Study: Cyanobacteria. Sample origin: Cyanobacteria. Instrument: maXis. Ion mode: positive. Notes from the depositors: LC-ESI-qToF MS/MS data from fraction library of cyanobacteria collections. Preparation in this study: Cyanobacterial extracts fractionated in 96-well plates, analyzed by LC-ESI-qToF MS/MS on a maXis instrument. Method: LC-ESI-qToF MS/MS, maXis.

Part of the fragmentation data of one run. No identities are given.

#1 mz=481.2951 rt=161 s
Mz 100.079 rel_int 898
Mz 188.912 rel_int 780
Mz 240.975 rel_int 881
Mz 251.007 rel_int 712
Mz 320.879 rel_int 780
Mz 340.915 rel_int 746
Mz 354.883 rel_int 1000
Mz 357.923 rel_int 729
Mz 359.940 rel_int 780
Mz 366.856 rel_int 695
Mz 382.948 rel_int 898
Mz 387.894 rel_int 746
Mz 392.864 rel_int 848
Mz 400.864 rel_int 763
Mz 435.812 rel_int 729
Mz 437.334 rel_int 814
Mz 439.868 rel_int 746
Mz 477.793 rel_int 848

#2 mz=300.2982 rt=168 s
Mz 140.141 rel_int 800
Mz 141.142 rel_int 442
Mz 162.974 rel_int 474
Mz 197.973 rel_int 453
Mz 198.005 rel_int 453
Mz 210.086 rel_int 463
Mz 223.098 rel_int 506
Mz 223.943 rel_int 684
Mz 237.991 rel_int 527
Mz 238.950 rel_int 579
Mz 245.024 rel_int 516
Mz 257.120 rel_int 484
Mz 260.922 rel_int 453
Mz 261.002 rel_int 474
Mz 263.723 rel_int 495
Mz 264.234 rel_int 1000
Mz 275.982 rel_int 484
Mz 281.244 rel_int 463

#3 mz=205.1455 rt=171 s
Mz 44.965 rel_int 114
Mz 71.045 rel_int 108
Mz 93.934 rel_int 111
Mz 95.082 rel_int 114
Mz 117.038 rel_int 163
Mz 133.070 rel_int 145
Mz 146.107 rel_int 157
Mz 149.967 rel_int 126
Mz 158.956 rel_int 123
Mz 162.971 rel_int 428
Mz 167.971 rel_int 148
Mz 178.075 rel_int 172
Mz 178.119 rel_int 1000
Mz 179.124 rel_int 175
Mz 180.982 rel_int 271
Mz 184.982 rel_int 163
Mz 196.135 rel_int 166
Mz 199.992 rel_int 136

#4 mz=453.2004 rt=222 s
Mz 166.967 rel_int 800
Mz 296.045 rel_int 964
Mz 298.884 rel_int 727
Mz 334.663 rel_int 891
Mz 350.852 rel_int 727
Mz 359.886 rel_int 927
Mz 368.878 rel_int 800
Mz 370.095 rel_int 763
Mz 372.903 rel_int 745
Mz 383.878 rel_int 727
Mz 384.924 rel_int 981
Mz 385.724 rel_int 854
Mz 405.043 rel_int 854
Mz 407.888 rel_int 891
Mz 408.109 rel_int 927
Mz 411.198 rel_int 1000
Mz 413.959 rel_int 727
Mz 451.183 rel_int 745

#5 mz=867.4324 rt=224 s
Mz 133.976 rel_int 51
Mz 366.905 rel_int 46
Mz 437.190 rel_int 89
Mz 438.206 rel_int 83
Mz 452.774 rel_int 53
Mz 453.164 rel_int 1000
Mz 453.393 rel_int 48
Mz 454.171 rel_int 501
Mz 455.164 rel_int 144
Mz 456.168 rel_int 73
Mz 510.836 rel_int 45
Mz 573.461 rel_int 44
Mz 658.732 rel_int 45
Mz 678.156 rel_int 57
Mz 686.713 rel_int 57
Mz 748.326 rel_int 55
Mz 778.674 rel_int 45
Mz 784.662 rel_int 76

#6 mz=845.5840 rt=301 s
Mz 420.008 rel_int 763
Mz 540.808 rel_int 691
Mz 569.737 rel_int 691
Mz 638.696 rel_int 709
Mz 683.672 rel_int 709
Mz 689.414 rel_int 799
Mz 690.757 rel_int 727
Mz 721.423 rel_int 799
Mz 734.741 rel_int 781
Mz 749.699 rel_int 818
Mz 751.712 rel_int 727
Mz 755.805 rel_int 1000
Mz 759.683 rel_int 963
Mz 764.029 rel_int 746
Mz 768.646 rel_int 854
Mz 789.353 rel_int 945
Mz 791.619 rel_int 727
Mz 808.009 rel_int 818

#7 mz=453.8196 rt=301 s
Mz 166.089 rel_int 617
Mz 193.085 rel_int 506
Mz 235.129 rel_int 531
Mz 243.149 rel_int 531
Mz 298.163 rel_int 692
Mz 347.065 rel_int 543
Mz 356.881 rel_int 531
Mz 361.441 rel_int 605
Mz 375.857 rel_int 704
Mz 376.371 rel_int 481
Mz 389.715 rel_int 679
Mz 390.210 rel_int 630
Mz 400.244 rel_int 556
Mz 420.048 rel_int 642
Mz 423.170 rel_int 617
Mz 431.233 rel_int 593
Mz 441.932 rel_int 531
Mz 445.276 rel_int 1000

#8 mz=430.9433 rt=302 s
Mz 111.042 rel_int 955
Mz 132.067 rel_int 791
Mz 161.060 rel_int 686
Mz 249.128 rel_int 761
Mz 276.161 rel_int 657
Mz 282.193 rel_int 1000
Mz 284.132 rel_int 642
Mz 296.361 rel_int 702
Mz 309.874 rel_int 895
Mz 337.378 rel_int 627
Mz 339.887 rel_int 806
Mz 367.208 rel_int 657
Mz 370.134 rel_int 627
Mz 370.169 rel_int 612
Mz 376.935 rel_int 821
Mz 387.142 rel_int 642
Mz 415.379 rel_int 821
Mz 429.288 rel_int 627

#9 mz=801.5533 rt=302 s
Mz 135.001 rel_int 614
Mz 226.949 rel_int 632
Mz 454.823 rel_int 667
Mz 525.811 rel_int 737
Mz 631.558 rel_int 684
Mz 648.942 rel_int 702
Mz 656.334 rel_int 824
Mz 676.696 rel_int 807
Mz 681.425 rel_int 772
Mz 681.758 rel_int 842
Mz 691.196 rel_int 1000
Mz 692.819 rel_int 702
Mz 699.414 rel_int 842
Mz 719.670 rel_int 912
Mz 721.668 rel_int 790
Mz 727.760 rel_int 720
Mz 728.442 rel_int 649
Mz 758.263 rel_int 720

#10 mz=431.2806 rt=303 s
Mz 136.972 rel_int 683
Mz 156.986 rel_int 916
Mz 158.960 rel_int 733
Mz 169.083 rel_int 667
Mz 199.090 rel_int 683
Mz 221.949 rel_int 983
Mz 257.136 rel_int 683
Mz 296.909 rel_int 766
Mz 334.158 rel_int 700
Mz 350.889 rel_int 933
Mz 350.938 rel_int 916
Mz 351.416 rel_int 816
Mz 353.269 rel_int 849
Mz 367.199 rel_int 883
Mz 384.838 rel_int 1000
Mz 392.127 rel_int 733
Mz 409.224 rel_int 883
Mz 423.258 rel_int 983

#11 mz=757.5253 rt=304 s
Mz 133.981 rel_int 730
Mz 216.147 rel_int 711
Mz 220.936 rel_int 750
Mz 257.187 rel_int 673
Mz 480.816 rel_int 711
Mz 523.273 rel_int 788
Mz 526.812 rel_int 826
Mz 550.856 rel_int 692
Mz 602.776 rel_int 711
Mz 632.470 rel_int 692
Mz 633.241 rel_int 750
Mz 637.349 rel_int 750
Mz 646.223 rel_int 692
Mz 669.725 rel_int 750
Mz 698.799 rel_int 865
Mz 710.857 rel_int 807
Mz 717.169 rel_int 692
Mz 754.534 rel_int 1000

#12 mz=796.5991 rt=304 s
Mz 135.080 rel_int 572
Mz 165.093 rel_int 543
Mz 177.991 rel_int 729
Mz 232.187 rel_int 543
Mz 233.193 rel_int 771
Mz 381.197 rel_int 1000
Mz 445.147 rel_int 800
Mz 552.787 rel_int 614
Mz 564.793 rel_int 700
Mz 615.730 rel_int 572
Mz 631.134 rel_int 672
Mz 660.451 rel_int 543
Mz 682.731 rel_int 600
Mz 720.755 rel_int 972
Mz 722.188 rel_int 572
Mz 729.179 rel_int 614
Mz 736.485 rel_int 586
Mz 758.757 rel_int 543

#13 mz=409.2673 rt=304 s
Mz 186.924 rel_int 651
Mz 189.038 rel_int 606
Mz 207.100 rel_int 651
Mz 227.117 rel_int 758
Mz 249.125 rel_int 818
Mz 251.935 rel_int 712
Mz 254.993 rel_int 1000
Mz 306.119 rel_int 788
Mz 312.676 rel_int 636
Mz 339.242 rel_int 576
Mz 343.032 rel_int 742
Mz 345.188 rel_int 712
Mz 347.183 rel_int 651
Mz 352.253 rel_int 909
Mz 356.411 rel_int 758
Mz 387.224 rel_int 833
Mz 388.908 rel_int 773
Mz 398.025 rel_int 682

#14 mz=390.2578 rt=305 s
Mz 149.023 rel_int 369
Mz 165.109 rel_int 294
Mz 166.100 rel_int 413
Mz 177.113 rel_int 338
Mz 194.934 rel_int 325
Mz 224.909 rel_int 363
Mz 292.213 rel_int 400
Mz 297.915 rel_int 356
Mz 309.167 rel_int 350
Mz 312.929 rel_int 331
Mz 347.129 rel_int 388
Mz 348.873 rel_int 438
Mz 350.884 rel_int 325
Mz 357.276 rel_int 300
Mz 370.935 rel_int 375
Mz 387.721 rel_int 1000
Mz 388.215 rel_int 325
Mz 388.726 rel_int 388

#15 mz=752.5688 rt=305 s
Mz 122.074 rel_int 1000
Mz 133.091 rel_int 839
Mz 135.001 rel_int 929
Mz 159.098 rel_int 661
Mz 165.093 rel_int 714
Mz 214.115 rel_int 661
Mz 277.214 rel_int 750
Mz 592.738 rel_int 804
Mz 606.775 rel_int 839
Mz 639.235 rel_int 982
Mz 646.886 rel_int 661
Mz 650.703 rel_int 750
Mz 657.825 rel_int 661
Mz 658.795 rel_int 661
Mz 659.674 rel_int 786
Mz 668.146 rel_int 804
Mz 673.765 rel_int 839
Mz 687.227 rel_int 679

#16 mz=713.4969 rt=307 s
Mz 185.078 rel_int 830
Mz 226.955 rel_int 755
Mz 316.182 rel_int 792
Mz 331.163 rel_int 830
Mz 407.985 rel_int 792
Mz 458.796 rel_int 830
Mz 476.810 rel_int 925
Mz 485.839 rel_int 755
Mz 492.773 rel_int 981
Mz 513.760 rel_int 849
Mz 550.818 rel_int 792
Mz 576.368 rel_int 906
Mz 601.252 rel_int 1000
Mz 618.711 rel_int 774
Mz 621.392 rel_int 944
Mz 676.831 rel_int 830
Mz 710.501 rel_int 868
Mz 711.857 rel_int 1000

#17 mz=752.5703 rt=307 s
Mz 133.084 rel_int 567
Mz 149.948 rel_int 671
Mz 177.116 rel_int 702
Mz 199.096 rel_int 582
Mz 226.955 rel_int 776
Mz 233.190 rel_int 1000
Mz 278.226 rel_int 612
Mz 297.177 rel_int 671
Mz 391.197 rel_int 731
Mz 497.378 rel_int 627
Mz 507.791 rel_int 612
Mz 520.844 rel_int 642
Mz 562.822 rel_int 642
Mz 647.209 rel_int 671
Mz 680.211 rel_int 671
Mz 741.743 rel_int 612
Mz 748.507 rel_int 552
Mz 751.019 rel_int 627

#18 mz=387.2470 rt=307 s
Mz 133.066 rel_int 712
Mz 160.051 rel_int 729
Mz 218.094 rel_int 678
Mz 218.114 rel_int 1000
Mz 233.186 rel_int 593
Mz 233.946 rel_int 678
Mz 234.071 rel_int 610
Mz 243.115 rel_int 882
Mz 275.899 rel_int 712
Mz 281.939 rel_int 695
Mz 290.935 rel_int 644
Mz 303.135 rel_int 678
Mz 308.902 rel_int 814
Mz 321.129 rel_int 729
Mz 344.880 rel_int 695
Mz 346.001 rel_int 678
Mz 365.212 rel_int 814
Mz 385.194 rel_int 932

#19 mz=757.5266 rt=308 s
Mz 147.886 rel_int 543
Mz 169.080 rel_int 543
Mz 184.104 rel_int 568
Mz 255.154 rel_int 580
Mz 354.992 rel_int 642
Mz 445.197 rel_int 728
Mz 566.894 rel_int 630
Mz 573.028 rel_int 543
Mz 591.962 rel_int 543
Mz 655.096 rel_int 556
Mz 671.276 rel_int 556
Mz 671.720 rel_int 568
Mz 675.935 rel_int 827
Mz 702.761 rel_int 1000
Mz 717.547 rel_int 592
Mz 746.216 rel_int 630
Mz 753.515 rel_int 914
Mz 755.618 rel_int 556

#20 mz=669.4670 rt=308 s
Mz 152.063 rel_int 754
Mz 241.099 rel_int 667
Mz 287.151 rel_int 702
Mz 331.167 rel_int 632
Mz 332.853 rel_int 702
Mz 391.193 rel_int 894
Mz 419.241 rel_int 702
Mz 452.068 rel_int 737
Mz 511.093 rel_int 649
Mz 514.997 rel_int 719
Mz 537.767 rel_int 649
Mz 539.845 rel_int 824
Mz 550.874 rel_int 649
Mz 571.928 rel_int 1000
Mz 578.338 rel_int 649
Mz 664.466 rel_int 789
Mz 665.693 rel_int 859
Mz 666.510 rel_int 824

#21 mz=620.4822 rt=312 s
Mz 119.082 rel_int 443
Mz 121.063 rel_int 395
Mz 133.082 rel_int 395
Mz 147.078 rel_int 459
Mz 162.972 rel_int 403
Mz 186.084 rel_int 347
Mz 199.090 rel_int 379
Mz 226.955 rel_int 371
Mz 233.192 rel_int 605
Mz 277.214 rel_int 1000
Mz 414.839 rel_int 363
Mz 482.415 rel_int 355
Mz 579.421 rel_int 387
Mz 583.957 rel_int 395
Mz 603.408 rel_int 935
Mz 603.523 rel_int 379
Mz 604.414 rel_int 427
Mz 614.693 rel_int 387

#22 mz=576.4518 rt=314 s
Mz 163.109 rel_int 343
Mz 191.110 rel_int 350
Mz 233.198 rel_int 453
Mz 265.163 rel_int 336
Mz 277.216 rel_int 299
Mz 310.908 rel_int 328
Mz 315.176 rel_int 343
Mz 331.182 rel_int 387
Mz 396.799 rel_int 336
Mz 401.080 rel_int 584
Mz 433.907 rel_int 299
Mz 438.861 rel_int 358
Mz 441.685 rel_int 350
Mz 457.914 rel_int 321
Mz 480.838 rel_int 343
Mz 531.109 rel_int 307
Mz 559.381 rel_int 1000
Mz 560.366 rel_int 336

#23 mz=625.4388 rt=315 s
Mz 227.130 rel_int 730
Mz 271.152 rel_int 983
Mz 287.148 rel_int 1000
Mz 622.437 rel_int 852

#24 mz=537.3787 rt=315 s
Mz 112.054 rel_int 1000
Mz 170.092 rel_int 759
Mz 171.068 rel_int 704
Mz 199.093 rel_int 815
Mz 209.121 rel_int 704
Mz 276.121 rel_int 852
Mz 310.890 rel_int 778
Mz 366.685 rel_int 722
Mz 383.853 rel_int 741
Mz 387.169 rel_int 796
Mz 402.101 rel_int 778
Mz 402.876 rel_int 889
Mz 414.272 rel_int 796
Mz 422.871 rel_int 778
Mz 425.206 rel_int 796
Mz 441.781 rel_int 778
Mz 463.857 rel_int 834
Mz 494.656 rel_int 871

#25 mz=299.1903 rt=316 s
Mz 98.059 rel_int 746
Mz 101.929 rel_int 1000
Mz 104.018 rel_int 782
Mz 145.063 rel_int 873
Mz 189.041 rel_int 836
Mz 196.089 rel_int 836
Mz 212.981 rel_int 818
Mz 214.846 rel_int 673
Mz 219.047 rel_int 746
Mz 223.931 rel_int 836
Mz 234.074 rel_int 727
Mz 240.984 rel_int 709
Mz 242.919 rel_int 891
Mz 259.096 rel_int 655
Mz 277.087 rel_int 655
Mz 283.086 rel_int 746

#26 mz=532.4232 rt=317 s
Mz 119.089 rel_int 220
Mz 133.081 rel_int 176
Mz 165.093 rel_int 216
Mz 200.108 rel_int 171
Mz 229.743 rel_int 237
Mz 233.186 rel_int 375
Mz 270.278 rel_int 176
Mz 294.896 rel_int 184
Mz 321.233 rel_int 302
Mz 378.876 rel_int 176
Mz 396.850 rel_int 233
Mz 403.244 rel_int 265
Mz 420.754 rel_int 176
Mz 457.747 rel_int 184
Mz 474.873 rel_int 167
Mz 499.492 rel_int 176
Mz 515.357 rel_int 1000
Mz 516.360 rel_int 384

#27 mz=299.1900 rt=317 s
Mz 101.947 rel_int 643
Mz 141.914 rel_int 600
Mz 145.014 rel_int 543
Mz 166.079 rel_int 843
Mz 168.912 rel_int 543
Mz 179.961 rel_int 543
Mz 180.977 rel_int 543
Mz 194.903 rel_int 614
Mz 196.088 rel_int 772
Mz 198.939 rel_int 743
Mz 206.021 rel_int 557
Mz 224.163 rel_int 600
Mz 233.073 rel_int 672
Mz 236.908 rel_int 571
Mz 240.108 rel_int 586
Mz 250.988 rel_int 728
Mz 257.257 rel_int 657
Mz 297.138 rel_int 1000

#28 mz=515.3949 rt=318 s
Mz 121.064 rel_int 238
Mz 133.087 rel_int 564
Mz 134.088 rel_int 260
Mz 165.091 rel_int 282
Mz 177.112 rel_int 529
Mz 191.104 rel_int 222
Mz 210.123 rel_int 192
Mz 221.139 rel_int 321
Mz 233.188 rel_int 425
Mz 253.142 rel_int 230
Mz 265.163 rel_int 189
Mz 277.218 rel_int 885
Mz 278.220 rel_int 367
Mz 315.181 rel_int 238
Mz 321.239 rel_int 567
Mz 322.241 rel_int 175
Mz 359.210 rel_int 184
Mz 403.232 rel_int 1000

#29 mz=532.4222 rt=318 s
Mz 133.085 rel_int 186
Mz 147.076 rel_int 123
Mz 156.083 rel_int 134
Mz 158.966 rel_int 115
Mz 177.110 rel_int 118
Mz 211.126 rel_int 113
Mz 226.961 rel_int 113
Mz 233.188 rel_int 257
Mz 277.217 rel_int 191
Mz 349.866 rel_int 123
Mz 357.847 rel_int 118
Mz 394.815 rel_int 115
Mz 403.230 rel_int 257
Mz 404.235 rel_int 126
Mz 425.223 rel_int 144
Mz 515.273 rel_int 120
Mz 515.357 rel_int 1000
Mz 516.358 rel_int 212

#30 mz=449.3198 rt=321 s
Mz 127.036 rel_int 765
Mz 153.823 rel_int 922
Mz 205.128 rel_int 843
Mz 216.096 rel_int 862
Mz 243.108 rel_int 706
Mz 295.193 rel_int 725
Mz 337.152 rel_int 725
Mz 370.876 rel_int 902
Mz 383.788 rel_int 1000
Mz 388.881 rel_int 961
Mz 391.212 rel_int 902
Mz 416.843 rel_int 706
Mz 437.524 rel_int 843

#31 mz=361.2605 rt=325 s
Mz 50.004 rel_int 1000
Mz 169.065 rel_int 889
Mz 179.871 rel_int 905
Mz 190.997 rel_int 603
Mz 226.871 rel_int 841
Mz 226.946 rel_int 667
Mz 239.945 rel_int 794
Mz 252.099 rel_int 714
Mz 269.148 rel_int 699
Mz 274.889 rel_int 667
Mz 286.927 rel_int 699
Mz 300.166 rel_int 619
Mz 304.933 rel_int 873
Mz 309.135 rel_int 762
Mz 317.902 rel_int 651
Mz 342.840 rel_int 778
Mz 352.055 rel_int 731
Mz 359.158 rel_int 953

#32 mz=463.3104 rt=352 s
Mz 121.069 rel_int 766
Mz 127.072 rel_int 728
Mz 179.129 rel_int 597
Mz 199.121 rel_int 728
Mz 209.115 rel_int 662
Mz 230.897 rel_int 688
Mz 255.116 rel_int 597
Mz 298.131 rel_int 584
Mz 324.382 rel_int 857
Mz 368.397 rel_int 624
Mz 386.942 rel_int 1000
Mz 389.714 rel_int 637
Mz 396.894 rel_int 662
Mz 408.033 rel_int 662
Mz 441.154 rel_int 597
Mz 452.271 rel_int 611
Mz 460.801 rel_int 611
Mz 461.729 rel_int 649

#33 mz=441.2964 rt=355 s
Mz 133.089 rel_int 490
Mz 188.065 rel_int 480
Mz 190.964 rel_int 480
Mz 214.960 rel_int 459
Mz 291.944 rel_int 480
Mz 347.154 rel_int 531
Mz 354.951 rel_int 500
Mz 367.703 rel_int 459
Mz 379.877 rel_int 459
Mz 380.983 rel_int 531
Mz 390.238 rel_int 500
Mz 401.064 rel_int 581
Mz 412.439 rel_int 469
Mz 430.252 rel_int 469
Mz 431.278 rel_int 500
Mz 432.904 rel_int 520
Mz 438.257 rel_int 898
Mz 438.756 rel_int 1000

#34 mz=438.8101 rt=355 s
Mz 166.059 rel_int 536
Mz 210.921 rel_int 551
Mz 240.920 rel_int 580
Mz 262.922 rel_int 565
Mz 288.922 rel_int 623
Mz 291.890 rel_int 536
Mz 325.904 rel_int 551
Mz 333.213 rel_int 898
Mz 342.667 rel_int 594
Mz 357.878 rel_int 638
Mz 358.967 rel_int 522
Mz 367.196 rel_int 710
Mz 367.699 rel_int 609
Mz 371.159 rel_int 826
Mz 372.151 rel_int 536
Mz 380.857 rel_int 710
Mz 382.881 rel_int 1000
Mz 390.851 rel_int 768

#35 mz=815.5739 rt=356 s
Mz 149.016 rel_int 711
Mz 237.074 rel_int 762
Mz 535.158 rel_int 711
Mz 562.969 rel_int 830
Mz 565.730 rel_int 1000
Mz 640.232 rel_int 746
Mz 642.919 rel_int 711
Mz 644.661 rel_int 729
Mz 677.795 rel_int 729
Mz 695.243 rel_int 864
Mz 702.240 rel_int 762
Mz 732.386 rel_int 746
Mz 734.094 rel_int 796
Mz 735.243 rel_int 915
Mz 738.663 rel_int 796
Mz 761.858 rel_int 762
Mz 774.323 rel_int 915
Mz 791.810 rel_int 711

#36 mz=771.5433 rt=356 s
Mz 133.986 rel_int 792
Mz 134.981 rel_int 792
Mz 226.946 rel_int 755
Mz 278.890 rel_int 679
Mz 357.201 rel_int 924
Mz 358.733 rel_int 698
Mz 596.101 rel_int 1000
Mz 632.841 rel_int 679
Mz 673.687 rel_int 886
Mz 679.994 rel_int 830
Mz 686.559 rel_int 698
Mz 704.678 rel_int 679
Mz 724.779 rel_int 660
Mz 726.747 rel_int 698
Mz 735.152 rel_int 924
Mz 753.039 rel_int 698
Mz 758.089 rel_int 679
Mz 769.518 rel_int 698

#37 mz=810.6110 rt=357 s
Mz 117.086 rel_int 732
Mz 173.105 rel_int 964
Mz 188.891 rel_int 732
Mz 247.220 rel_int 821
Mz 292.234 rel_int 732
Mz 347.176 rel_int 910
Mz 569.424 rel_int 732
Mz 583.813 rel_int 875
Mz 606.216 rel_int 910
Mz 606.927 rel_int 768
Mz 648.806 rel_int 661
Mz 652.212 rel_int 696
Mz 657.672 rel_int 1000
Mz 697.207 rel_int 839
Mz 724.892 rel_int 964
Mz 738.322 rel_int 750
Mz 744.815 rel_int 714
Mz 755.537 rel_int 696

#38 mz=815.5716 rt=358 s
Mz 128.950 rel_int 617
Mz 213.118 rel_int 726
Mz 239.086 rel_int 685
Mz 331.183 rel_int 726
Mz 374.655 rel_int 1000
Mz 428.486 rel_int 589
Mz 464.261 rel_int 712
Mz 527.992 rel_int 562
Mz 567.275 rel_int 726
Mz 585.758 rel_int 617
Mz 688.951 rel_int 685
Mz 696.257 rel_int 575
Mz 700.997 rel_int 685
Mz 716.713 rel_int 672
Mz 747.780 rel_int 808
Mz 755.167 rel_int 685
Mz 812.577 rel_int 672
Mz 814.065 rel_int 945

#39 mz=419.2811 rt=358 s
Mz 140.066 rel_int 604
Mz 221.046 rel_int 516
Mz 271.144 rel_int 406
Mz 279.911 rel_int 549
Mz 284.076 rel_int 549
Mz 295.188 rel_int 483
Mz 326.876 rel_int 483
Mz 332.818 rel_int 483
Mz 334.665 rel_int 593
Mz 341.198 rel_int 538
Mz 343.360 rel_int 472
Mz 345.858 rel_int 572
Mz 350.887 rel_int 1000
Mz 354.847 rel_int 439
Mz 402.493 rel_int 439
Mz 416.248 rel_int 462
Mz 416.742 rel_int 923
Mz 417.250 rel_int 604

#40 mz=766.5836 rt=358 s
Mz 90.073 rel_int 666
Mz 111.044 rel_int 697
Mz 191.116 rel_int 803
Mz 226.950 rel_int 666
Mz 236.168 rel_int 849
Mz 247.210 rel_int 621
Mz 248.209 rel_int 591
Mz 422.852 rel_int 606
Mz 444.875 rel_int 697
Mz 493.804 rel_int 666
Mz 606.747 rel_int 849
Mz 621.801 rel_int 666
Mz 623.176 rel_int 636
Mz 635.187 rel_int 697
Mz 681.251 rel_int 651
Mz 689.238 rel_int 591
Mz 714.466 rel_int 1000
Mz 716.196 rel_int 697

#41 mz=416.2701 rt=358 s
Mz 219.054 rel_int 667
Mz 262.123 rel_int 824
Mz 271.128 rel_int 772
Mz 275.180 rel_int 842
Mz 276.089 rel_int 702
Mz 288.923 rel_int 632
Mz 289.167 rel_int 649
Mz 293.866 rel_int 789
Mz 301.966 rel_int 632
Mz 305.180 rel_int 684
Mz 308.940 rel_int 649
Mz 311.021 rel_int 1000
Mz 332.096 rel_int 702
Mz 357.841 rel_int 772
Mz 370.894 rel_int 807
Mz 371.837 rel_int 789
Mz 372.878 rel_int 649
Mz 399.266 rel_int 772

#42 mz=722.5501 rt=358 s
Mz 133.089 rel_int 1000
Mz 217.128 rel_int 764
Mz 221.135 rel_int 709
Mz 301.143 rel_int 873
Mz 358.157 rel_int 745
Mz 417.223 rel_int 709
Mz 425.788 rel_int 728
Mz 470.120 rel_int 982
Mz 484.819 rel_int 764
Mz 486.876 rel_int 909
Mz 517.268 rel_int 782
Mz 537.847 rel_int 654
Mz 600.741 rel_int 637
Mz 604.273 rel_int 654
Mz 618.713 rel_int 909
Mz 646.219 rel_int 709
Mz 652.798 rel_int 728
Mz 670.278 rel_int 782

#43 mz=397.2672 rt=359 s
Mz 57.077 rel_int 479
Mz 162.972 rel_int 458
Mz 166.179 rel_int 447
Mz 213.001 rel_int 564
Mz 219.177 rel_int 458
Mz 237.893 rel_int 670
Mz 255.937 rel_int 468
Mz 261.260 rel_int 479
Mz 262.039 rel_int 468
Mz 277.104 rel_int 553
Mz 289.163 rel_int 479
Mz 301.112 rel_int 479
Mz 313.172 rel_int 468
Mz 344.918 rel_int 596
Mz 394.222 rel_int 1000
Mz 394.723 rel_int 788
Mz 395.164 rel_int 489
Mz 395.233 rel_int 979

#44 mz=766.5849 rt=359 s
Mz 122.057 rel_int 771
Mz 243.118 rel_int 836
Mz 301.174 rel_int 967
Mz 468.356 rel_int 705
Mz 507.828 rel_int 672
Mz 517.824 rel_int 836
Mz 523.286 rel_int 787
Mz 572.719 rel_int 771
Mz 575.504 rel_int 787
Mz 682.731 rel_int 754
Mz 689.639 rel_int 754
Mz 689.775 rel_int 918
Mz 691.720 rel_int 787
Mz 694.686 rel_int 902
Mz 696.802 rel_int 771
Mz 700.721 rel_int 705
Mz 727.890 rel_int 1000
Mz 749.521 rel_int 689

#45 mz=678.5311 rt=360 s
Mz 95.086 rel_int 722
Mz 243.124 rel_int 926
Mz 247.216 rel_int 1000
Mz 263.122 rel_int 759
Mz 269.076 rel_int 908
Mz 278.106 rel_int 741
Mz 316.892 rel_int 685
Mz 372.163 rel_int 908
Mz 459.816 rel_int 667
Mz 504.823 rel_int 908
Mz 510.729 rel_int 833
Mz 530.408 rel_int 815
Mz 582.789 rel_int 759
Mz 596.193 rel_int 833
Mz 597.350 rel_int 797
Mz 624.393 rel_int 741
Mz 661.447 rel_int 945
Mz 663.462 rel_int 778

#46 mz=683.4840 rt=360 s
Mz 133.105 rel_int 762
Mz 135.004 rel_int 730
Mz 183.099 rel_int 762
Mz 213.111 rel_int 683
Mz 331.189 rel_int 714
Mz 342.040 rel_int 873
Mz 487.947 rel_int 762
Mz 533.248 rel_int 952
Mz 546.059 rel_int 714
Mz 553.919 rel_int 762
Mz 569.432 rel_int 794
Mz 579.650 rel_int 762
Mz 589.365 rel_int 714
Mz 605.730 rel_int 794
Mz 605.799 rel_int 873
Mz 620.162 rel_int 730
Mz 624.735 rel_int 873
Mz 681.423 rel_int 1000

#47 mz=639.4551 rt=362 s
Mz 155.065 rel_int 417
Mz 171.058 rel_int 417
Mz 186.089 rel_int 594
Mz 200.101 rel_int 438
Mz 215.124 rel_int 479
Mz 287.140 rel_int 552
Mz 315.957 rel_int 448
Mz 428.303 rel_int 500
Mz 462.854 rel_int 469
Mz 538.242 rel_int 510
Mz 553.300 rel_int 1000
Mz 554.292 rel_int 563
Mz 556.686 rel_int 427
Mz 556.851 rel_int 427
Mz 568.319 rel_int 458
Mz 587.289 rel_int 427
Mz 593.004 rel_int 573
Mz 600.008 rel_int 438

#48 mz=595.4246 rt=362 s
Mz 111.050 rel_int 489
Mz 127.034 rel_int 443
Mz 175.910 rel_int 670
Mz 177.927 rel_int 443
Mz 230.114 rel_int 1000
Mz 254.926 rel_int 705
Mz 262.103 rel_int 477
Mz 303.128 rel_int 557
Mz 373.461 rel_int 694
Mz 373.896 rel_int 523
Mz 396.858 rel_int 443
Mz 482.685 rel_int 591
Mz 483.048 rel_int 455
Mz 494.842 rel_int 500
Mz 509.825 rel_int 455
Mz 516.307 rel_int 591
Mz 523.104 rel_int 500
Mz 558.152 rel_int 580

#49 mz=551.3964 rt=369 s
Mz 155.063 rel_int 369
Mz 171.059 rel_int 387
Mz 199.089 rel_int 286
Mz 215.092 rel_int 274
Mz 287.142 rel_int 244
Mz 324.834 rel_int 256
Mz 404.827 rel_int 268
Mz 425.215 rel_int 452
Mz 426.217 rel_int 280
Mz 427.007 rel_int 345
Mz 427.237 rel_int 256
Mz 445.428 rel_int 304
Mz 445.873 rel_int 292
Mz 452.263 rel_int 256
Mz 465.249 rel_int 1000
Mz 466.471 rel_int 244
Mz 535.779 rel_int 250
Mz 541.294 rel_int 256

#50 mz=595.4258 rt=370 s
Mz 141.047 rel_int 410
Mz 199.092 rel_int 821
Mz 200.099 rel_int 1000
Mz 289.250 rel_int 453
Mz 303.133 rel_int 453
Mz 314.741 rel_int 402
Mz 315.182 rel_int 402
Mz 331.167 rel_int 744
Mz 347.172 rel_int 419
Mz 426.283 rel_int 556
Mz 436.800 rel_int 410
Mz 470.234 rel_int 650
Mz 489.213 rel_int 530
Mz 509.265 rel_int 556
Mz 509.326 rel_int 453
Mz 553.319 rel_int 487
Mz 578.510 rel_int 453
Mz 593.207 rel_int 436

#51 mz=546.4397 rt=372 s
Mz 111.037 rel_int 344
Mz 133.082 rel_int 386
Mz 209.118 rel_int 361
Mz 214.115 rel_int 370
Mz 247.215 rel_int 428
Mz 273.225 rel_int 454
Mz 291.219 rel_int 420
Mz 292.238 rel_int 386
Mz 307.862 rel_int 344
Mz 318.242 rel_int 386
Mz 335.272 rel_int 412
Mz 342.869 rel_int 412
Mz 392.875 rel_int 412
Mz 403.235 rel_int 857
Mz 447.113 rel_int 344
Mz 455.353 rel_int 471
Mz 529.372 rel_int 1000
Mz 530.381 rel_int 748

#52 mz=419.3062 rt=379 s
Mz 51.897 rel_int 683
Mz 121.102 rel_int 867
Mz 135.052 rel_int 783
Mz 157.044 rel_int 750
Mz 215.001 rel_int 934
Mz 223.907 rel_int 683
Mz 226.940 rel_int 667
Mz 248.293 rel_int 1000
Mz 270.868 rel_int 767
Mz 280.880 rel_int 700
Mz 293.139 rel_int 783
Mz 330.906 rel_int 683
Mz 333.176 rel_int 833
Mz 336.275 rel_int 733
Mz 344.876 rel_int 667
Mz 349.285 rel_int 717
Mz 360.918 rel_int 750
Mz 387.247 rel_int 667

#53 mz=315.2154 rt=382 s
Mz 127.146 rel_int 800
Mz 169.920 rel_int 662
Mz 184.142 rel_int 615
Mz 201.886 rel_int 662
Mz 231.096 rel_int 739
Mz 235.136 rel_int 1000
Mz 236.128 rel_int 631
Mz 258.903 rel_int 723
Mz 260.944 rel_int 754
Mz 272.298 rel_int 708
Mz 290.097 rel_int 615
Mz 313.175 rel_int 800

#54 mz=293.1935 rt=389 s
Mz 101.949 rel_int 522
Mz 148.080 rel_int 391
Mz 158.968 rel_int 391
Mz 160.131 rel_int 489
Mz 160.901 rel_int 424
Mz 198.016 rel_int 435
Mz 208.954 rel_int 489
Mz 209.942 rel_int 587
Mz 212.110 rel_int 446
Mz 219.174 rel_int 543
Mz 232.937 rel_int 1000
Mz 241.201 rel_int 478
Mz 244.915 rel_int 587
Mz 254.084 rel_int 446
Mz 273.218 rel_int 435
Mz 277.933 rel_int 489
Mz 291.194 rel_int 467
Mz 291.228 rel_int 489

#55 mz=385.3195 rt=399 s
Mz 156.892 rel_int 632
Mz 164.975 rel_int 676
Mz 200.968 rel_int 779
Mz 216.100 rel_int 588
Mz 244.753 rel_int 662
Mz 263.238 rel_int 632
Mz 276.336 rel_int 603
Mz 282.902 rel_int 662
Mz 314.896 rel_int 735
Mz 316.183 rel_int 676
Mz 320.893 rel_int 647
Mz 320.943 rel_int 618
Mz 325.904 rel_int 1000
Mz 338.893 rel_int 882
Mz 340.111 rel_int 720
Mz 364.230 rel_int 573
Mz 365.865 rel_int 632
Mz 383.269 rel_int 647

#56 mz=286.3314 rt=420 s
Mz 122.061 rel_int 325
Mz 132.962 rel_int 317
Mz 135.050 rel_int 325
Mz 178.137 rel_int 381
Mz 200.133 rel_int 294
Mz 207.128 rel_int 373
Mz 208.876 rel_int 278
Mz 210.987 rel_int 476
Mz 220.934 rel_int 508
Mz 235.907 rel_int 421
Mz 238.052 rel_int 532
Mz 270.301 rel_int 301
Mz 272.919 rel_int 301
Mz 276.220 rel_int 436
Mz 284.215 rel_int 333
Mz 284.292 rel_int 484
Mz 284.329 rel_int 1000
Mz 284.809 rel_int 389

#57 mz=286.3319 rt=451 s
Mz 117.017 rel_int 346
Mz 123.116 rel_int 437
Mz 163.069 rel_int 346
Mz 204.900 rel_int 400
Mz 220.933 rel_int 664
Mz 231.175 rel_int 409
Mz 247.936 rel_int 409
Mz 250.940 rel_int 373
Mz 252.130 rel_int 318
Mz 257.027 rel_int 355
Mz 263.916 rel_int 427
Mz 265.909 rel_int 437
Mz 267.264 rel_int 446
Mz 269.301 rel_int 364
Mz 274.140 rel_int 518
Mz 284.292 rel_int 1000
Mz 284.328 rel_int 791

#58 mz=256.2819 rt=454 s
Mz 101.081 rel_int 908
Mz 174.138 rel_int 708
Mz 183.915 rel_int 585
Mz 189.043 rel_int 662
Mz 192.203 rel_int 800
Mz 195.100 rel_int 908
Mz 197.904 rel_int 585
Mz 198.021 rel_int 862
Mz 198.933 rel_int 616
Mz 214.015 rel_int 800
Mz 215.011 rel_int 1000
Mz 216.960 rel_int 585
Mz 221.220 rel_int 693
Mz 232.023 rel_int 569
Mz 233.058 rel_int 708
Mz 233.124 rel_int 892
Mz 236.944 rel_int 785
Mz 240.274 rel_int 769

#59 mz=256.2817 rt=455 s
Mz 101.039 rel_int 721
Mz 116.108 rel_int 770
Mz 142.087 rel_int 607
Mz 176.927 rel_int 754
Mz 181.969 rel_int 640
Mz 211.936 rel_int 1000
Mz 213.059 rel_int 901
Mz 213.163 rel_int 672
Mz 213.926 rel_int 819
Mz 214.942 rel_int 623
Mz 224.109 rel_int 640
Mz 227.153 rel_int 574
Mz 230.192 rel_int 640
Mz 238.138 rel_int 590
Mz 241.055 rel_int 590
Mz 248.108 rel_int 787
Mz 249.939 rel_int 607
Mz 252.949 rel_int 738

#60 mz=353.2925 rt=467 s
Mz 98.888 rel_int 653
Mz 122.050 rel_int 653
Mz 196.973 rel_int 569
Mz 216.925 rel_int 680
Mz 239.094 rel_int 569
Mz 288.924 rel_int 667
Mz 309.127 rel_int 667
Mz 309.890 rel_int 528
Mz 327.990 rel_int 680
Mz 337.966 rel_int 583
Mz 343.229 rel_int 736
Mz 351.247 rel_int 1000
